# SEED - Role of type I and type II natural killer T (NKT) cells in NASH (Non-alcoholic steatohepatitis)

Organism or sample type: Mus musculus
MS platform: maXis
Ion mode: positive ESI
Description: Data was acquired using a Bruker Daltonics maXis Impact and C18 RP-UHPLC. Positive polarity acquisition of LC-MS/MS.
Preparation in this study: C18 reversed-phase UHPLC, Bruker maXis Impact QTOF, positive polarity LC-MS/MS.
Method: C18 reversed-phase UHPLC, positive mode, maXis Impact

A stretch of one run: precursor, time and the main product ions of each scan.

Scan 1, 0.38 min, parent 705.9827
mass/charge	rel. int.
602.024	13
622.023	4
644.010	100
645.014	16
685.971	6
705.983	26

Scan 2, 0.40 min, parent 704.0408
mass/charge	rel. int.
582.025	3
602.023	8
644.011	100
645.010	14
685.974	4

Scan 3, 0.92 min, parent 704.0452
mass/charge	rel. int.
582.015	3
602.024	16
644.012	100
645.010	14
646.014	5

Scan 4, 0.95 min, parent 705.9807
mass/charge	rel. int.
602.020	14
644.010	100
645.014	14
685.966	4
705.980	32

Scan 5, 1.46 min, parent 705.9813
mass/charge	rel. int.
602.020	22
603.023	4
622.024	3
644.010	100
645.012	15
685.968	4
705.983	32

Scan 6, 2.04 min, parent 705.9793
mass/charge	rel. int.
582.019	3
602.021	16
644.011	100
645.015	20
685.971	4
705.983	27

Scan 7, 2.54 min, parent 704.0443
mass/charge	rel. int.
602.025	14
643.937	4
644.013	100
645.006	11
685.977	6

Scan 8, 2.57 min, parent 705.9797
mass/charge	rel. int.
602.022	18
622.024	3
644.012	100
645.010	8
646.007	5
685.979	4
705.981	35

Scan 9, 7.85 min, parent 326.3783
mass/charge	rel. int.
186.223	19
326.380	100

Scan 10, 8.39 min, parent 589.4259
mass/charge	rel. int.
589.307	5
589.375	14
589.429	100

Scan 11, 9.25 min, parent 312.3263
mass/charge	rel. int.
88.076	11
312.327	100

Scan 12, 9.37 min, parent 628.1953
mass/charge	rel. int.
73.048	11
149.045	7
167.056	6
207.033	6
223.064	56
224.064	9
225.044	21
226.046	4
267.000	12
281.052	15
282.053	5
285.010	34
286.011	9
287.007	5
297.082	7
299.062	42
300.062	15
301.060	7
341.018	9
355.070	100
356.072	35
357.068	18
359.028	21
360.028	7
371.101	25
372.102	10
373.098	7
429.088	10

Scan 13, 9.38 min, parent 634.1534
mass/charge	rel. int.
73.047	11
223.063	22
224.065	17
225.061	21
226.046	7
226.065	17
283.052	9
284.049	7
285.012	13
286.009	14
287.006	15
288.007	11
299.062	12
300.062	15
301.062	26
302.060	16
355.072	8
356.073	41
357.067	50
358.068	50
359.030	9
359.068	16
361.026	14
362.027	13
373.100	15
374.098	11
432.085	9
634.150	100

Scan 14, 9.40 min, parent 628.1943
mass/charge	rel. int.
73.048	12
149.045	9
167.055	9
207.033	8
223.063	56
224.064	13
225.043	29
226.043	5
266.997	15
281.051	19
285.009	38
286.013	10
287.006	5
297.084	8
299.062	48
300.061	13
301.061	8
341.019	7
355.070	100
356.071	39
357.068	21
359.028	21
360.030	6
361.026	4
371.101	16
372.105	6
373.090	6
429.089	10

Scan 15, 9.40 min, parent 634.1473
mass/charge	rel. int.
223.066	16
224.068	14
225.064	38
226.061	17
227.044	13
268.995	14
286.007	12
287.013	13
298.084	9
299.080	12
300.060	22
301.059	16
302.057	13
355.074	24
356.071	30
357.067	60
358.070	39
359.069	18
361.025	17
362.026	23
374.103	14
432.087	14
631.391	11
634.149	100

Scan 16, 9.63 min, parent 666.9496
mass/charge	rel. int.
87.046	100
203.129	34
457.275	16
664.432	16

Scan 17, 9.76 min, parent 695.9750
mass/charge	rel. int.
87.045	100
117.091	20
203.126	25
675.441	20
675.949	20

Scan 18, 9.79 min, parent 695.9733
mass/charge	rel. int.
87.045	100
145.089	16
175.136	17
200.123	18
203.128	33
233.177	16
258.165	14
319.214	15
675.448	17
675.948	20

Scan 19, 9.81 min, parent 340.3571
mass/charge	rel. int.
88.077	15
340.359	100

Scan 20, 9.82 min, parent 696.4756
mass/charge	rel. int.
87.045	100
261.170	22
417.244	24
533.334	27
675.453	55

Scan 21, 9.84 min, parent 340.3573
mass/charge	rel. int.
88.076	18
340.357	100

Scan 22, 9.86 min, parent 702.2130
mass/charge	rel. int.
73.047	12
167.056	10
223.064	45
224.062	14
225.043	28
267.003	12
281.051	17
285.010	25
286.010	11
297.083	16
299.060	59
300.063	15
341.018	19
355.070	100
356.073	31
357.068	27
359.029	59
360.028	12
361.026	10
371.102	39
373.097	11
429.085	25
430.087	9
431.083	9
445.118	9
698.447	11
698.954	25
699.456	15

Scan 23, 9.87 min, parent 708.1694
mass/charge	rel. int.
223.066	9
224.067	5
283.051	7
285.001	6
301.060	10
355.067	6
356.069	10
357.067	12
358.070	15
361.022	6
373.101	8
374.092	9
375.081	7
431.089	8
705.809	5
706.151	8
706.478	8
708.168	100

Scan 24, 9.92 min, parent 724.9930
mass/charge	rel. int.
87.045	100
175.131	22
203.128	26
226.946	13
261.166	13

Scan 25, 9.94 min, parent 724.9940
mass/charge	rel. int.
87.045	100
145.087	13
175.135	12
203.128	21
216.922	9
704.466	9

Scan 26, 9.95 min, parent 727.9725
mass/charge	rel. int.
87.046	12
200.122	5
203.127	6
475.284	3
704.988	6
727.976	100

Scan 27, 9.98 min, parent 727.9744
mass/charge	rel. int.
87.044	25
203.126	4
704.468	9
704.982	4
727.974	100

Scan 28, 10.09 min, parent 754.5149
mass/charge	rel. int.
87.044	100
145.085	17
203.127	41
229.146	14
751.480	16

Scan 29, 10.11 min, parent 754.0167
mass/charge	rel. int.
87.045	100
117.091	20
203.129	22
261.169	12
733.491	14

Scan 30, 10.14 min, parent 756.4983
mass/charge	rel. int.
87.044	13
203.131	5
261.175	3
733.489	4
733.992	4
756.492	100
